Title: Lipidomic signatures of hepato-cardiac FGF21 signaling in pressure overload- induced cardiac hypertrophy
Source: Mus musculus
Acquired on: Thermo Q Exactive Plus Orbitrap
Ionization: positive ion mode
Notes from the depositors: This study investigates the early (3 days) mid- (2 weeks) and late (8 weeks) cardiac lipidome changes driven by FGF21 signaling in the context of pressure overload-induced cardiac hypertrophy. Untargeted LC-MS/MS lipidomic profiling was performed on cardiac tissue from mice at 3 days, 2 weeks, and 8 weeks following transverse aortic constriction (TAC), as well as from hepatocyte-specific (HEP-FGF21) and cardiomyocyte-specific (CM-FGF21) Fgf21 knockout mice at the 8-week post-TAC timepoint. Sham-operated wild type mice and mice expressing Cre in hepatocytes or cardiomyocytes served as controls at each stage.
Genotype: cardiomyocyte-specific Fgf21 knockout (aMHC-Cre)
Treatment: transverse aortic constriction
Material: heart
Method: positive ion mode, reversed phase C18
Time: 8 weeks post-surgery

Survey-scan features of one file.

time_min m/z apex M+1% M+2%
4.42 162.1028 4.6e5 - -
4.42 335.2441 3.7e5 - -
4.46 230.1864 4.3e5 - -
4.46 236.1949 3.8e5 - -
4.46 705.5195 3.6e5 - -
4.49 236.2121 4.6e5 - -
4.52 307.2128 4.5e5 - -
4.52 242.1499 4.1e5 - -
4.52 228.1344 4.1e5 - -
4.52 209.2014 3.8e5 - -
4.58 304.2019 4.4e5 - -
4.58 268.2382 4.1e5 - -
4.64 193.1612 4.3e5 - -
4.64 159.1129 4.1e5 - -
4.70 256.1908 5.1e5 - -
4.70 151.1120 3.9e5 - -
4.74 340.3937 4.8e5 - -
4.74 267.2291 3.9e5 - -
4.74 236.1396 3.9e5 - -
4.74 235.1888 3.6e5 - -
4.77 826.5368 1.0e6 48 -
4.77 162.1119 5.9e5 - -
4.77 208.1527 4.4e5 - -
4.77 283.2379 4.3e5 - -
4.77 193.0974 3.9e5 - -
4.80 864.5913 8.6e5 - -
4.80 198.1967 4.9e5 - -
4.80 178.0865 4.6e5 - -
4.80 212.1476 4.4e5 - -
4.80 321.2536 4.2e5 - -
4.80 197.1844 4.1e5 - -
4.83 285.3344 5.3e5 - -
4.83 307.2015 4.4e5 - -
4.96 625.5197 1.5e6 - -
4.99 1051.7228 4.9e5 - -
5.02 868.5259 4.3e5 - -
5.02 202.1803 4.1e5 - -
5.05 162.1122 4.8e5 - -
5.05 319.2492 4.4e5 - -
5.09 230.1500 6.8e5 - -
